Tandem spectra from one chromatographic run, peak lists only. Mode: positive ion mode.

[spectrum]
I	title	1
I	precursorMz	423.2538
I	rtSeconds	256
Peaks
100.0419;26.2, 123.0308;25.4, 124.0562;21.4, 131.0491;21.8, 146.1048;21.0,
155.0617;21.4, 202.0899;21.8, 218.1181;23.4, 223.1025;23.8, 278.1793;25.8,
305.1330;25.0, 317.9219;22.2, 335.1912;29.0, 347.0567;23.4, 351.1858;54.4,
352.1891;50.4, 364.2308;23.4, 380.2372;23.0, 403.2279;24.2, 405.2651;21.4,
420.2429;46.0, 421.2545;100.0

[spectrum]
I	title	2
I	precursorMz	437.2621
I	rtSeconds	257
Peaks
79.9077;14.5, 113.0958;12.8, 120.0492;13.2, 125.0226;12.3, 131.0810;12.3,
170.1788;14.8, 177.0855;12.3, 201.0531;17.0, 209.1693;12.3, 225.1309;12.6,
249.1525;12.6, 251.1263;20.0, 287.1590;12.8, 291.1976;17.0, 331.1870;12.6,
342.0773;12.6, 378.2285;15.0, 417.2483;16.1, 421.2291;14.1, 434.2508;15.6,
435.2369;92.5, 435.2709;100.0

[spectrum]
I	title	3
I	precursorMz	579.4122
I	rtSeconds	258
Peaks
111.0804;22.6, 145.1042;21.8, 193.1253;26.8, 221.1070;21.8, 249.1491;35.5,
257.1557;26.3, 267.1559;22.8, 333.1657;31.5, 337.1974;37.7, 361.2387;21.8,
364.2193;25.6, 379.2104;47.4, 421.2393;31.3, 439.2702;26.3, 461.2475;26.3,
463.2655;83.3, 465.2820;42.2, 519.2880;23.1, 521.3054;37.9, 562.3237;29.3,
576.3073;22.8, 577.3318;100.0

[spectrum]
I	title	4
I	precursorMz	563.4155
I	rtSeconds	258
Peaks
109.0636;32.6, 125.0978;28.5, 165.0908;30.7, 209.1175;45.7, 279.1208;32.2,
279.1506;40.1, 313.2096;33.3, 321.1731;42.0, 323.1875;39.0, 349.1554;32.6,
351.1778;35.2, 361.2387;31.8, 363.2103;30.0, 379.1761;27.7, 421.2603;28.8,
447.2732;37.1, 465.2740;53.2, 503.3132;28.8, 505.3065;28.1, 545.3347;29.6,
547.3271;34.1, 561.3356;100.0

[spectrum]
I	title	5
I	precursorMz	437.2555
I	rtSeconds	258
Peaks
73.8927;8.7, 107.0564;8.0, 165.0573;9.9, 176.1473;7.3, 178.0633;7.5,
190.1001;7.8, 197.1252;7.9, 199.2414;8.4, 203.0986;7.4, 209.0830;9.4,
211.0948;7.3, 235.0955;10.3, 293.1388;9.3, 347.2159;10.2, 377.2288;10.6,
392.3355;7.5, 417.2336;9.7, 434.2139;10.5, 434.2483;12.8, 435.2344;51.8,
435.2667;100.0, 437.2530;36.5

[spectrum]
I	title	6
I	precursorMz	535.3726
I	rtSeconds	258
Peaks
95.0498;19.5, 119.0881;16.1, 134.0666;18.7, 169.0987;19.1, 251.1271;27.0,
263.1191;17.1, 290.2112;18.5, 293.1629;16.5, 321.1601;17.1, 335.1815;23.8,
351.1811;19.5, 379.2142;20.9, 419.2367;20.7, 421.2408;24.4, 437.2574;17.9,
475.2640;16.7, 477.2448;18.1, 477.2864;23.8, 478.2390;17.3, 518.3203;16.9,
519.2738;23.6, 533.3019;100.0

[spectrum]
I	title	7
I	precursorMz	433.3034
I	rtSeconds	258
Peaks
108.0215;57.8, 121.0995;50.5, 127.0732;49.6, 131.0855;52.3, 137.0939;74.3,
149.0859;60.5, 153.0550;62.4, 165.0505;50.5, 165.0872;65.2, 179.0704;88.1,
194.0797;50.5, 208.0690;78.0, 225.1160;51.4, 257.0517;53.2, 317.1706;59.7,
333.1736;64.3, 334.1673;75.3, 345.1662;50.5, 347.1826;51.4, 377.2226;59.7,
431.2004;61.5, 431.2316;100.0

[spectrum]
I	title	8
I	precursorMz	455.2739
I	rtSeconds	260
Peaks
107.0917;12.4, 108.0938;14.5, 125.0941;17.3, 131.0862;15.4, 147.0875;11.5,
150.0002;13.0, 171.0993;35.4, 199.0673;18.0, 203.1365;15.4, 209.0484;13.2,
209.0779;14.5, 211.0942;93.2, 245.1393;32.6, 267.1192;100.0, 268.1220;21.9,
269.1193;12.1, 281.1354;16.5, 285.1312;13.7, 291.1635;11.7, 312.1884;11.5,
393.2666;14.3, 452.2662;13.9

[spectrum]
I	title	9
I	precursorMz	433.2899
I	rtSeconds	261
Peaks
91.0538;5.4, 97.1018;9.7, 107.0856;21.2, 111.0818;6.0, 125.0967;39.7,
126.1003;8.9, 153.0922;4.8, 171.1008;88.5, 172.1064;10.5, 189.1113;16.0,
201.1302;5.3, 217.1265;6.3, 227.1276;98.4, 228.1303;18.3, 245.1380;100.0,
246.1404;14.3, 249.1096;5.3, 289.1751;6.5, 373.2389;5.1, 397.2144;21.7,
415.2318;12.2, 431.2363;10.6

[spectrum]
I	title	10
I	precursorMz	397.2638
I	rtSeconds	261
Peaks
66.0155;14.2, 93.0699;17.3, 95.0894;14.2, 104.8764;16.2, 119.0495;16.4,
120.9485;14.5, 128.0630;19.2, 147.0441;27.7, 149.0616;19.7, 151.0470;14.8,
163.1097;17.8, 171.1711;15.1, 175.0384;100.0, 176.0452;22.7, 181.1072;16.2,
187.0689;16.7, 189.0587;17.8, 197.0663;14.5, 217.0503;16.4, 245.1183;15.9,
264.2263;19.5, 325.1586;40.3

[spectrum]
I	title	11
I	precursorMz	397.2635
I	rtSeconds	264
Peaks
105.0794;20.6, 109.0747;17.6, 117.0827;14.5, 119.1023;18.1, 125.1080;14.5,
135.0950;15.0, 147.0517;24.4, 151.0513;24.2, 161.1379;22.1, 175.0542;37.9,
183.1316;21.6, 187.1252;19.9, 206.0633;20.1, 208.1037;16.0, 215.9505;14.5,
227.1459;18.6, 255.0364;16.0, 267.1493;27.2, 325.1904;100.0, 326.1956;25.5,
328.1343;16.0, 395.2798;17.3

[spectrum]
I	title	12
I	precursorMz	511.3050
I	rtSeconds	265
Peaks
107.0874;46.2, 111.0819;35.5, 121.0671;25.2, 123.0415;25.6, 145.0965;35.1,
165.0708;40.2, 165.0945;28.6, 171.1034;35.9, 173.1371;27.8, 185.1318;31.6,
192.1424;27.4, 253.0951;35.5, 267.1214;100.0, 281.1352;35.1, 293.1762;28.6,
323.1469;61.1, 357.1588;29.5, 378.2140;27.8, 443.2818;35.5, 451.2774;38.1,
509.3071;89.8, 509.3623;28.6

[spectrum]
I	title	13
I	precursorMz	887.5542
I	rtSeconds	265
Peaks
105.0678;8.1, 167.0741;12.1, 177.0906;9.4, 180.0774;8.9, 187.1122;8.3,
195.1162;13.8, 219.1341;11.5, 221.1355;9.0, 222.0472;8.1, 233.1140;9.1,
242.1405;8.1, 267.1174;8.2, 283.1526;9.5, 289.1777;10.6, 311.1609;9.3,
447.2219;9.5, 455.2222;100.0, 456.2299;24.1, 487.2636;13.0, 516.1769;9.0,
562.3583;8.6, 577.3397;8.4

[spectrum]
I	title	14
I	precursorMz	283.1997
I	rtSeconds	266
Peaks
67.9243;5.5, 97.0610;5.3, 97.8600;6.0, 105.0686;5.7, 107.0485;100.0,
107.0851;9.5, 108.0499;6.8, 117.0676;6.8, 122.9864;5.4, 132.9245;6.8,
133.0660;18.4, 142.0722;6.4, 147.0812;11.5, 157.0762;5.3, 157.1011;5.2,
169.0623;10.2, 181.0528;5.4, 182.0468;5.8, 195.0614;5.3, 197.1527;7.0,
207.1378;5.5, 246.0887;6.6

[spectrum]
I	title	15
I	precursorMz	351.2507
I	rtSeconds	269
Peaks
91.0536;50.9, 121.0669;45.8, 135.0908;40.7, 137.0486;59.3, 144.0999;43.2,
146.1048;39.0, 159.1191;40.7, 163.1133;50.9, 165.0582;48.3, 172.0882;44.9,
185.0157;40.7, 190.0452;44.1, 191.0856;50.9, 205.0598;39.0, 219.1030;39.9,
225.0981;43.2, 247.0914;48.3, 273.1477;41.5, 331.1978;40.7, 333.2101;46.6,
349.1947;100.0, 349.2904;39.0

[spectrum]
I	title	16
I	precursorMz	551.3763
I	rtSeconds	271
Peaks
167.0660;13.8, 176.0802;17.4, 205.0501;13.1, 219.1391;12.9, 231.0653;13.5,
233.1069;17.4, 267.1534;21.5, 335.1819;37.4, 337.0645;13.5, 363.2169;13.8,
377.1898;17.7, 407.1976;13.8, 433.2223;17.0, 435.2354;15.8, 435.2765;14.9,
492.2725;16.0, 531.3508;14.9, 537.3041;13.6, 549.3032;100.0, 549.3718;99.1,
549.4427;15.4, 551.3732;29.1

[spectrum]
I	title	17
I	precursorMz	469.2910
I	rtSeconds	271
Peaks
95.0449;47.1, 107.0853;87.4, 135.1186;86.6, 139.0728;50.4, 149.0957;59.7,
157.0989;65.5, 163.0707;70.6, 179.1068;61.3, 191.0654;61.3, 195.1135;69.7,
209.1119;62.2, 211.0903;89.1, 211.1381;48.7, 225.1118;72.3, 252.0929;50.4,
261.1071;60.5, 267.1505;68.9, 325.1651;69.7, 397.1856;68.9, 467.2172;94.1,
467.2581;100.0, 467.3042;72.3

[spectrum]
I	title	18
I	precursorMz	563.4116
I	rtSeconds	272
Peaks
141.0725;19.5, 190.0892;18.9, 233.1240;20.2, 251.1250;23.2, 251.1667;21.5,
265.1427;20.2, 293.1366;20.0, 293.1716;19.1, 377.2199;17.8, 391.2423;17.8,
445.2521;20.8, 447.2133;17.8, 447.2245;20.6, 447.2687;27.2, 449.2868;23.9,
463.2633;18.2, 505.3036;18.0, 543.3245;20.4, 546.3319;21.1, 547.3510;17.8,
560.3248;19.3, 561.3393;100.0

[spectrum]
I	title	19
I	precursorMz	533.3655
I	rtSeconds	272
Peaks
95.0499;27.6, 133.1011;29.7, 191.1080;42.4, 201.1266;26.6, 211.1094;27.6,
233.1086;34.7, 249.1513;31.3, 261.1142;53.2, 265.1320;30.7, 291.1503;43.1,
293.1636;42.1, 311.1569;29.0, 333.1730;26.3, 334.1598;25.9, 335.1829;26.3,
351.2122;25.6, 377.1910;27.3, 391.2073;30.0, 407.2388;28.6, 417.2143;44.8,
473.2500;25.9, 531.2860;100.0

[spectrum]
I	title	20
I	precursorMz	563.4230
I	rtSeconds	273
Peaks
153.0946;21.6, 167.0707;18.3, 191.1051;27.4, 205.0850;19.2, 229.1170;19.0,
251.1253;24.7, 279.1613;19.9, 291.1591;29.4, 309.1655;18.8, 335.1740;19.4,
363.2106;39.1, 365.2347;21.0, 377.1961;22.1, 379.2115;20.1, 389.2307;20.1,
421.2498;21.6, 445.2604;19.9, 447.2707;30.5, 449.2866;22.1, 545.3359;25.8,
547.3646;30.0, 561.3401;100.0

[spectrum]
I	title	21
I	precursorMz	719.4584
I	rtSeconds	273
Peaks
125.0960;39.8, 131.0844;39.8, 147.1138;40.3, 167.0724;39.8, 184.0721;53.6,
191.0701;36.5, 209.1351;39.3, 263.1722;43.1, 291.1555;38.9, 304.1687;36.5,
364.1971;40.3, 390.1613;35.6, 393.1961;42.2, 399.2037;54.5, 475.2383;39.3,
475.2738;38.9, 501.2942;41.3, 555.2992;47.4, 647.3655;45.0, 715.3452;35.6,
717.3647;100.0, 717.4034;52.1

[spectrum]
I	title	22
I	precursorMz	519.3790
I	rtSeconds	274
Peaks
107.0848;26.2, 119.0817;29.0, 147.1186;24.3, 149.0948;30.5, 159.0809;27.1,
207.1375;27.1, 232.1031;29.0, 249.1482;67.0, 251.1286;35.5, 261.1093;28.7,
267.1598;27.7, 305.1744;26.8, 319.1468;24.0, 335.1809;37.1, 363.2101;43.9,
377.1974;24.3, 391.2292;23.1, 403.2049;25.6, 447.2820;24.6, 473.2499;29.0,
517.2771;95.0, 517.3073;100.0

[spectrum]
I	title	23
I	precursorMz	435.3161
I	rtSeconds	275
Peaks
109.0710;13.5, 121.0296;11.8, 133.0969;15.9, 155.0867;16.6, 156.0966;12.0,
184.0597;14.4, 195.0953;15.9, 196.1187;13.8, 221.1140;16.3, 311.3126;15.9,
335.1826;35.1, 337.1570;12.0, 352.3151;12.5, 355.1051;13.1, 364.1933;20.2,
375.2123;17.4, 376.3790;14.8, 377.2278;13.5, 415.2419;18.3, 417.2571;25.8,
418.2672;24.3, 433.2576;100.0

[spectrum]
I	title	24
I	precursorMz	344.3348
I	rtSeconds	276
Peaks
105.0322;13.0, 105.0701;9.3, 106.0365;8.4, 129.0808;10.2, 142.0735;8.4,
145.0924;8.4, 147.1211;9.9, 156.0913;9.5, 157.0991;10.6, 183.1136;9.3,
183.2029;9.0, 189.0955;12.1, 191.1033;8.8, 203.2219;9.5, 213.0354;8.6,
219.1181;9.1, 237.1690;9.0, 240.2331;100.0, 241.2379;19.9, 259.0582;9.9,
259.2214;11.9, 261.1924;11.5

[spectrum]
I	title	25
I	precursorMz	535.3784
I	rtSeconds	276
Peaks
165.0856;12.0, 166.0632;15.7, 184.0726;32.9, 185.0929;11.6, 189.0900;11.3,
209.1294;12.7, 209.1504;13.4, 233.1560;12.6, 249.1459;15.0, 251.1279;17.1,
320.1564;16.3, 335.1877;24.8, 375.2073;16.7, 393.2184;19.8, 417.2173;12.1,
419.2397;100.0, 420.2402;22.4, 477.2742;35.6, 478.2960;12.3, 515.2932;12.6,
517.3207;15.7, 533.3050;78.1

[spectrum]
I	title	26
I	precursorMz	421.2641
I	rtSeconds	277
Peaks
83.9684;8.4, 91.0545;8.9, 119.0882;13.6, 121.0384;8.3, 121.1040;9.2,
145.0985;10.9, 184.0948;8.1, 190.0647;8.6, 202.0870;8.1, 227.0328;9.1,
230.0902;9.7, 233.1123;26.7, 261.1206;9.1, 263.1743;8.3, 265.1782;9.4,
303.1981;8.4, 327.7908;8.8, 339.1820;8.3, 361.2333;18.6, 403.2505;8.3,
419.2429;100.0, 421.2597;24.5

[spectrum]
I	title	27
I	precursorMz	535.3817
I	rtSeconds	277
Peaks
125.0001;23.7, 165.0917;17.9, 173.1336;19.7, 184.0740;82.2, 185.0787;15.9,
258.1157;20.6, 265.1476;18.1, 267.1267;17.5, 267.1559;19.2, 335.1880;34.5,
351.2061;17.7, 377.1931;18.6, 393.2212;16.6, 419.2431;65.5, 420.2445;24.6,
433.2580;19.7, 477.2826;35.6, 517.3058;21.0, 518.3193;25.5, 519.3224;17.0,
533.3088;100.0, 533.3627;39.4

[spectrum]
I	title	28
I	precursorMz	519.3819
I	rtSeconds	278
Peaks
103.0538;38.4, 157.1030;40.9, 171.0999;45.1, 173.1008;37.3, 175.1487;44.6,
207.0668;41.5, 227.1356;40.9, 233.0798;38.4, 259.1669;42.5, 263.1324;52.8,
267.1649;38.9, 333.1640;38.9, 335.1809;71.5, 344.8896;37.3, 351.2111;46.1,
363.1715;44.6, 363.2071;46.1, 375.2161;52.8, 391.2083;37.3, 501.3182;49.2,
503.3365;37.3, 517.2828;100.0

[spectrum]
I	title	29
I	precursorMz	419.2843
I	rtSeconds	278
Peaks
91.0734;46.8, 97.1004;54.1, 123.0395;55.8, 146.9136;53.2, 147.0824;80.2,
179.1158;47.8, 209.0774;46.8, 211.0632;51.3, 211.0962;98.2, 227.1266;99.1,
233.1143;53.2, 281.1924;47.8, 305.7135;49.6, 319.1501;56.8, 319.2283;53.2,
341.2101;51.3, 361.2320;99.1, 375.2522;100.0, 402.2343;60.3, 410.8488;47.8,
417.2201;71.2, 417.2646;86.5

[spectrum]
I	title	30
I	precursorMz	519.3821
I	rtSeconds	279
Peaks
107.0860;34.1, 121.1029;33.7, 142.0757;42.1, 145.0986;33.7, 157.0993;32.9,
159.0816;29.0, 177.0860;34.9, 179.0679;39.3, 195.1090;26.6, 293.1356;31.7,
303.1619;33.7, 319.1511;32.1, 323.1430;31.0, 335.1807;35.3, 336.1844;33.3,
361.2375;27.4, 363.2183;29.0, 379.2016;26.6, 461.2991;35.7, 500.3152;35.3,
501.3200;33.7, 517.2957;100.0

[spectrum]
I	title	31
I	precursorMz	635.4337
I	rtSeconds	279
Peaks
107.0845;33.8, 166.0947;31.3, 167.0802;29.6, 193.1226;32.8, 227.1293;37.6,
231.1410;27.2, 250.1380;29.3, 335.2183;30.3, 381.1859;27.5, 387.2406;31.7,
389.1953;28.6, 419.2460;44.9, 433.2549;33.1, 461.2427;56.8, 477.2816;37.6,
517.2591;32.4, 533.3043;27.2, 577.3250;27.5, 632.3578;45.7, 633.3485;100.0,
633.3902;35.2, 633.4055;45.7

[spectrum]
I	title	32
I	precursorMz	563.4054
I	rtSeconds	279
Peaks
177.0553;13.4, 189.0906;21.8, 195.0950;19.0, 213.1184;13.2, 267.1552;19.2,
277.0960;17.2, 277.1770;13.9, 293.1741;17.8, 363.2083;17.0, 375.2505;14.7,
419.2553;16.0, 447.2746;32.1, 448.2701;22.5, 463.2753;24.8, 466.2839;17.5,
489.2533;15.5, 491.2862;15.2, 506.3106;14.9, 543.3284;13.6, 545.3472;22.6,
561.3386;100.0, 561.4283;13.7

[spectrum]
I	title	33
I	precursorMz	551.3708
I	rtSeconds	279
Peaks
107.0865;20.6, 111.0455;19.7, 137.0564;19.7, 171.1011;22.3, 175.1083;17.3,
204.1034;19.5, 207.0972;17.9, 251.1212;26.3, 293.1713;17.5, 317.1767;18.6,
335.1819;70.0, 336.1874;19.0, 337.2155;17.5, 349.1989;18.8, 363.2115;21.2,
415.2408;22.3, 505.2950;21.4, 535.3254;24.3, 548.2935;25.0, 548.3611;39.6,
549.2978;77.4, 549.3697;100.0

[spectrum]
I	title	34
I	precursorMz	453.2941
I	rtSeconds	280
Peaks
105.0688;22.3, 107.0877;17.3, 115.9559;18.8, 121.0995;22.9, 123.1387;21.4,
125.0965;28.9, 167.1071;17.9, 186.0964;21.4, 197.1146;34.5, 209.1098;43.2,
211.0920;21.7, 251.1212;19.9, 265.1474;27.7, 311.1810;52.7, 325.1565;22.3,
383.2065;100.0, 384.2116;35.1, 391.2389;21.7, 433.2565;19.0, 450.2585;19.6,
451.2691;35.7, 451.3639;19.6

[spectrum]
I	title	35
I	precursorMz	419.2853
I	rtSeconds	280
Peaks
49.9898;55.0, 105.8787;55.0, 119.0718;55.0, 143.0586;54.0, 148.1163;57.0,
149.0851;62.0, 171.1077;76.0, 183.0600;58.0, 201.1321;64.0, 202.0836;54.0,
211.0862;74.0, 220.1492;56.0, 227.1293;68.0, 232.1184;57.0, 233.1120;57.0,
245.0732;59.0, 246.1483;55.0, 253.0788;100.0, 338.1387;64.0, 361.2448;58.0,
373.2346;54.0, 417.2317;89.0

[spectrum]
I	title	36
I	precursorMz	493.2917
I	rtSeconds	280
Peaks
95.0867;25.2, 105.0695;36.3, 123.0818;34.0, 131.0864;22.9, 134.9106;27.9,
139.0814;22.9, 145.1022;31.3, 147.1189;25.6, 162.0957;25.6, 165.0863;27.9,
187.1088;31.3, 193.0780;28.2, 245.1521;27.5, 249.1105;65.6, 250.1137;31.3,
277.1439;24.4, 279.1439;28.6, 289.2047;30.2, 305.1373;27.1, 306.1415;32.8,
477.1696;25.2, 491.2908;100.0

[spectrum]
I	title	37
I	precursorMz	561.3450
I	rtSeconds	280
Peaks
83.0832;38.2, 111.0802;37.8, 151.1129;39.4, 157.0834;42.7, 171.0964;69.7,
199.0978;43.1, 213.1132;100.0, 249.1420;38.2, 267.1685;47.7, 293.1740;42.7,
335.1786;42.7, 363.2127;49.8, 369.1862;57.3, 377.2296;41.5, 383.2096;46.5,
421.2503;46.0, 445.2538;47.7, 447.2743;68.4, 461.3038;48.1, 463.2631;46.9,
489.2856;37.4, 559.3203;77.2

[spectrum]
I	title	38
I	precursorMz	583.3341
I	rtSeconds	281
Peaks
125.0915;37.9, 149.0964;39.2, 191.1001;32.6, 193.1249;38.3, 205.0969;32.6,
209.1089;38.3, 211.1151;33.9, 271.1303;32.6, 364.2196;32.1, 365.2268;40.5,
395.1662;53.3, 409.1859;44.9, 423.1919;39.2, 424.2362;33.5, 437.2687;34.3,
455.1973;39.2, 463.2614;32.6, 464.2779;34.3, 523.3008;33.9, 580.3550;72.7,
581.3596;100.0, 583.3315;53.7

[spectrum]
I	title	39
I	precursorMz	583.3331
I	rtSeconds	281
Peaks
105.0692;32.5, 121.1016;31.5, 125.0939;25.0, 129.0715;33.8, 151.1128;26.0,
249.1838;27.3, 267.1526;27.9, 295.1904;26.0, 303.1631;27.9, 321.1997;25.7,
363.2111;29.6, 385.1489;26.0, 395.1602;55.2, 396.1727;25.7, 423.1976;33.5,
464.2531;28.2, 464.2853;34.1, 563.3506;35.4, 580.3555;44.2, 581.2899;32.8,
581.3553;100.0, 583.3331;35.1

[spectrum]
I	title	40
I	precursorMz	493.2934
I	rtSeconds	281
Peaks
105.0668;31.8, 119.0859;22.2, 121.0997;26.2, 125.0996;28.0, 135.0835;20.1,
135.1201;23.6, 149.0964;21.3, 189.1252;19.5, 237.1068;19.2, 243.0600;22.4,
249.1092;25.7, 249.1475;22.2, 267.1589;22.2, 271.0909;18.1, 277.1818;19.5,
305.1362;23.9, 333.1656;18.4, 377.2275;19.2, 447.3022;23.6, 491.2850;100.0,
491.2922;89.8, 493.2870;49.0

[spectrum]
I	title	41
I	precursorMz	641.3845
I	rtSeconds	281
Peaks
121.1046;51.8, 123.0787;71.5, 125.1015;100.0, 145.0634;69.4, 168.1124;48.9,
221.0795;62.1, 227.1267;59.1, 230.1291;45.2, 301.1601;47.5, 319.1863;48.2,
361.2425;58.4, 404.2429;48.2, 409.2177;75.9, 417.2267;48.2, 434.2520;56.2,
437.2111;53.3, 453.2077;80.3, 527.2567;51.8, 581.2802;49.7, 585.3433;80.3,
638.3904;62.1, 639.3400;89.8

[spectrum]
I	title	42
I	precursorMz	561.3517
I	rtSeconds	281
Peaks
107.0825;22.4, 125.0953;41.8, 171.1011;55.8, 213.1126;40.0, 227.1291;100.0,
228.1299;38.2, 249.1460;29.1, 359.2203;23.6, 361.1946;22.4, 363.2130;28.0,
401.2176;28.9, 405.2234;34.4, 415.2250;24.2, 421.2525;25.1, 445.2616;27.1,
447.2708;41.8, 463.2657;32.4, 489.2860;36.9, 505.3116;26.2, 506.3150;23.3,
545.3560;38.2, 559.3231;72.9

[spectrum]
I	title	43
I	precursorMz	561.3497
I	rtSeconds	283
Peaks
125.0948;44.5, 153.0907;21.1, 193.1176;24.0, 213.1105;27.9, 227.1277;75.2,
245.1353;31.5, 249.1436;38.0, 265.1398;23.1, 277.1791;27.6, 289.1407;26.4,
309.1836;22.4, 361.2022;21.6, 363.2065;42.1, 364.2178;23.6, 373.2376;21.6,
397.2182;30.5, 421.2503;37.0, 445.2533;23.3, 446.2887;21.6, 447.2618;25.0,
459.2282;21.4, 559.3219;100.0

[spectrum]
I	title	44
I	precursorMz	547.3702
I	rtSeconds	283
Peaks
125.0641;44.5, 125.0977;72.0, 157.0844;48.5, 163.1115;40.6, 165.0877;44.5,
171.1018;60.7, 193.1201;44.1, 205.1206;44.5, 208.1239;40.6, 213.1141;45.8,
227.1310;96.9, 245.1388;52.8, 335.1859;43.7, 341.1929;45.4, 355.2133;39.3,
359.2074;40.2, 363.2147;41.9, 377.1901;50.6, 387.2003;43.2, 431.2068;38.0,
545.2701;57.6, 545.3356;100.0

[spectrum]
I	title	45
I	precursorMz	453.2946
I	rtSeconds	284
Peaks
107.0855;21.4, 133.1009;14.4, 134.1035;14.4, 151.1154;15.7, 153.0945;14.4,
159.1092;13.4, 169.0824;14.9, 174.1631;15.2, 189.0871;13.7, 195.0636;21.4,
215.9795;13.7, 245.0745;22.9, 245.1217;21.1, 251.1261;13.7, 284.1612;14.4,
301.1480;24.7, 311.1810;33.8, 383.2043;100.0, 384.2141;25.5, 439.2516;19.1,
450.2953;18.6, 451.2656;48.7

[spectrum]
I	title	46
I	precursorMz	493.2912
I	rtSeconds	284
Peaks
105.0711;30.7, 107.0862;25.3, 165.1004;25.3, 175.1117;37.3, 177.1359;24.5,
179.0652;27.4, 191.1058;35.7, 221.1713;26.6, 225.1668;23.6, 249.1084;49.8,
249.1422;42.7, 251.1254;34.9, 277.1464;25.3, 299.2428;36.5, 309.1685;34.9,
311.1629;29.0, 359.2838;36.9, 409.1777;24.5, 431.2367;31.9, 473.2524;25.3,
491.2556;100.0, 491.2952;96.3

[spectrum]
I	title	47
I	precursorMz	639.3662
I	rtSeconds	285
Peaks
109.0989;29.1, 125.0969;39.2, 153.0935;40.9, 162.0599;27.4, 173.0966;39.7,
197.1241;28.7, 211.0936;39.7, 221.1138;30.4, 225.0790;32.9, 227.1272;33.7,
251.1307;27.0, 352.2013;33.7, 420.2366;27.9, 437.2135;100.0, 451.1852;52.7,
452.2040;52.7, 471.2100;27.0, 480.2217;28.3, 579.3102;42.6, 636.3560;84.8,
637.3227;38.8, 637.3879;51.5

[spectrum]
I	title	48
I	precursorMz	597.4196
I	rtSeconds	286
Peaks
109.1176;35.0, 125.0961;55.9, 191.0991;46.3, 192.1096;35.0, 203.1036;46.9,
209.0802;46.9, 269.0866;44.1, 279.1187;35.0, 293.2040;37.3, 319.1890;37.9,
335.1799;39.0, 379.2043;100.0, 393.2155;46.3, 409.2499;36.7, 438.2352;36.2,
473.2859;48.0, 479.2569;35.6, 561.3414;49.1, 577.3367;43.5, 595.2762;57.6,
595.2842;38.4, 595.3436;97.2

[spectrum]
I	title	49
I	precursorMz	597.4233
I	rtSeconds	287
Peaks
109.0665;55.6, 131.0834;62.2, 133.1037;53.3, 161.1223;49.7, 171.0777;39.0,
191.1066;49.1, 210.1312;58.0, 279.1535;50.3, 293.1688;39.6, 341.1440;43.2,
381.1908;50.9, 407.2344;58.0, 420.2533;46.7, 427.2119;46.2, 440.2235;53.3,
457.3003;43.8, 485.2894;52.1, 579.2787;50.9, 594.3320;47.9, 595.2664;42.6,
595.2825;100.0, 595.3452;68.1

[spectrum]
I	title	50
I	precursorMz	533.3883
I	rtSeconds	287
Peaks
107.0533;40.0, 107.0836;92.6, 111.0749;40.5, 117.0657;46.3, 125.0972;82.1,
145.0986;44.7, 165.0942;40.0, 184.0723;100.0, 294.1763;50.5, 333.2098;55.8,
335.1812;64.2, 355.2129;44.2, 361.1685;42.1, 365.1881;41.1, 377.1926;58.4,
387.2306;51.6, 393.2323;57.4, 419.2258;44.7, 515.3019;56.8, 517.3273;45.8,
531.2894;70.0, 531.3627;46.3

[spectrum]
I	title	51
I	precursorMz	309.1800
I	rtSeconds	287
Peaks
103.0546;50.3, 107.0505;28.1, 115.0551;65.5, 119.0505;29.0, 128.0625;25.0,
137.0587;29.3, 147.0452;100.0, 153.0701;30.2, 154.0779;25.6, 162.0670;44.3,
165.0670;44.5, 166.0751;25.0, 169.0617;26.1, 177.0973;30.5, 178.0769;33.6,
179.0839;51.2, 207.0814;38.2, 208.0842;25.3, 229.0862;28.1, 235.0757;54.9,
249.1254;39.1, 267.1095;39.4

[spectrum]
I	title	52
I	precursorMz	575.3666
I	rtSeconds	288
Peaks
107.0836;21.4, 111.0786;26.6, 125.1009;19.8, 139.0761;37.9, 153.0903;25.4,
157.0867;44.2, 171.1038;33.9, 213.1129;61.8, 214.1189;18.6, 227.1279;100.0,
361.1966;22.4, 365.1995;21.2, 369.1870;37.6, 383.2077;38.9, 387.2034;28.7,
401.2143;36.5, 402.2208;24.5, 415.2286;32.3, 461.2521;25.9, 540.2851;23.0,
557.2950;18.6, 573.3052;29.7

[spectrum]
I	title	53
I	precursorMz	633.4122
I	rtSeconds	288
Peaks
105.0679;41.5, 137.0945;40.0, 157.0815;43.5, 171.1017;87.0, 177.1288;55.5,
193.0839;41.5, 205.1226;44.0, 227.1269;91.0, 245.1388;41.0, 249.1422;47.0,
279.1636;53.5, 283.1789;42.5, 335.1773;100.0, 335.2185;89.0, 336.2339;43.0,
351.1865;54.5, 365.1310;45.0, 401.2204;53.5, 409.2154;59.5, 434.2588;48.5,
563.3603;42.5, 631.3370;82.5

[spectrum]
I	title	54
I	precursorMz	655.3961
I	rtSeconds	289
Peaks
125.0961;21.6, 157.0856;23.4, 171.1026;23.7, 172.1066;21.0, 174.0975;21.3,
183.0965;26.3, 295.1497;21.3, 306.1413;21.9, 319.1862;42.0, 333.1801;23.7,
348.1926;21.6, 423.2024;37.9, 447.2744;22.5, 455.2104;20.4, 467.2271;25.1,
483.2684;24.3, 493.2543;20.7, 535.3035;23.7, 591.3006;20.7, 651.3770;27.2,
653.3156;100.0, 653.3654;59.8

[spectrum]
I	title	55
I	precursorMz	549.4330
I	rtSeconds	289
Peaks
125.0550;14.7, 137.0580;12.3, 163.0668;12.3, 167.0622;14.0, 191.0995;11.8,
193.1199;15.7, 209.1176;17.4, 249.1389;12.2, 265.1456;12.3, 301.1068;13.5,
303.1580;13.7, 321.1671;15.0, 329.2093;12.2, 333.1674;12.3, 364.2196;13.7,
425.2125;12.0, 433.2589;13.9, 447.2627;15.7, 531.2922;12.3, 531.3701;12.7,
546.3271;14.2, 547.3601;100.0

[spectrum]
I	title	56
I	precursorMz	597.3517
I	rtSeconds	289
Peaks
105.0734;22.4, 107.0852;23.5, 115.0584;21.0, 125.0549;26.1, 125.0968;26.3,
133.1015;19.6, 151.0764;20.0, 159.0807;22.4, 183.0637;23.5, 193.1238;19.4,
211.0954;65.7, 227.1254;46.6, 267.1557;28.4, 337.1995;20.7, 409.1830;85.6,
423.1958;31.5, 424.1951;35.0, 437.2148;45.9, 438.2158;34.3, 583.3388;21.2,
595.3406;35.9, 597.3554;100.0

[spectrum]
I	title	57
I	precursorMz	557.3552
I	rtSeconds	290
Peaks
111.0791;68.8, 137.0945;93.8, 143.0858;73.2, 145.1006;58.9, 149.0983;100.0,
151.1171;71.4, 153.0896;60.7, 156.1111;74.1, 171.1002;61.6, 193.1271;75.9,
227.1276;70.5, 249.1371;66.1, 281.1460;67.0, 287.1279;67.9, 305.1736;72.3,
319.1744;79.5, 345.2000;83.0, 419.2366;60.7, 445.2483;67.9, 457.2920;75.0,
554.3260;79.5, 555.2994;88.4

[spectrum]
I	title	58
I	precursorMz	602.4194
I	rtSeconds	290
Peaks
119.0901;41.6, 125.0935;57.1, 139.0417;51.1, 142.1274;41.1, 152.1072;45.0,
161.0592;73.6, 161.0939;39.8, 170.1179;53.7, 171.1027;35.9, 173.0942;37.7,
195.0965;36.4, 227.1282;100.0, 265.1465;36.4, 319.1940;50.6, 335.1857;35.5,
349.1961;41.6, 397.2169;42.8, 397.2464;45.9, 399.2301;35.9, 415.2271;71.0,
427.3765;52.4, 600.3553;39.0

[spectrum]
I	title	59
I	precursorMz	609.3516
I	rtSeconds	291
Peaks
157.0852;35.1, 209.0780;79.6, 209.1177;31.8, 249.1177;40.0, 263.0871;35.5,
267.1287;36.7, 277.1799;58.8, 309.1747;35.9, 333.1673;31.0, 401.2254;39.6,
419.2506;78.7, 421.1797;75.9, 423.1937;66.9, 423.2281;30.2, 435.2002;36.3,
507.2996;29.4, 549.2984;39.2, 566.3401;29.0, 591.3109;29.8, 606.3994;29.4,
607.2734;40.0, 607.3624;100.0

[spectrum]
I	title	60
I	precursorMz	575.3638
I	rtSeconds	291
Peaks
125.0956;61.6, 171.1022;43.2, 183.1085;30.6, 184.0758;29.9, 227.1266;100.0,
228.1337;32.5, 249.1488;58.3, 267.1566;26.6, 333.1669;28.4, 335.1827;26.2,
361.2033;25.8, 363.2202;30.2, 377.1993;39.9, 377.2268;34.0, 461.2562;35.1,
463.2751;42.8, 473.2213;27.7, 519.2800;27.3, 520.3020;33.6, 539.2833;30.2,
557.3096;29.2, 573.3296;80.1

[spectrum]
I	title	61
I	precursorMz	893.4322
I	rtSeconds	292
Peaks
107.0874;14.8, 117.0731;7.5, 131.0839;7.6, 137.0579;16.7, 145.0282;52.6,
151.0732;11.2, 152.0812;6.9, 163.0743;7.0, 167.1095;6.7, 169.0875;8.5,
175.0763;7.1, 177.0546;100.0, 178.0597;12.2, 201.0566;15.8, 203.1052;9.5,
205.1154;6.9, 247.0628;13.2, 269.1211;7.6, 295.1639;6.9, 309.1031;11.4,
431.2408;8.5, 889.4852;7.0

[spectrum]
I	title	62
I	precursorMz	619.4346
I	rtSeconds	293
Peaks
111.0417;35.6, 125.0972;28.2, 151.1105;29.2, 171.0952;31.5, 193.1240;31.5,
227.1260;45.0, 231.0940;25.2, 234.0766;28.5, 247.1458;31.2, 267.1711;26.8,
283.1314;26.2, 335.1893;24.8, 357.1987;25.2, 367.2276;29.2, 383.2258;31.5,
391.2113;33.6, 419.2361;36.2, 433.2507;26.8, 503.2661;26.5, 515.2985;26.2,
561.3567;27.5, 617.3656;100.0

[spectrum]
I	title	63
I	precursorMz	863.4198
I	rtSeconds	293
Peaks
93.0577;18.7, 119.0057;19.5, 137.0623;39.4, 145.0273;82.8, 146.0327;19.2,
177.0555;100.0, 178.0596;30.6, 191.1105;22.4, 247.0621;18.9, 267.1634;21.0,
285.1096;26.0, 298.2676;22.4, 342.1804;18.9, 409.1737;22.4, 444.1958;20.4,
447.2245;20.4, 509.3237;26.8, 519.2433;26.8, 564.3382;21.3, 861.4589;46.9,
861.5060;27.1, 863.4183;31.2

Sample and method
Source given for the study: LapTop
Instrument: maXis
Study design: 47 runs from 96-well plate positions, measured on a maXis instrument.
Data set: LapTop v2
Repository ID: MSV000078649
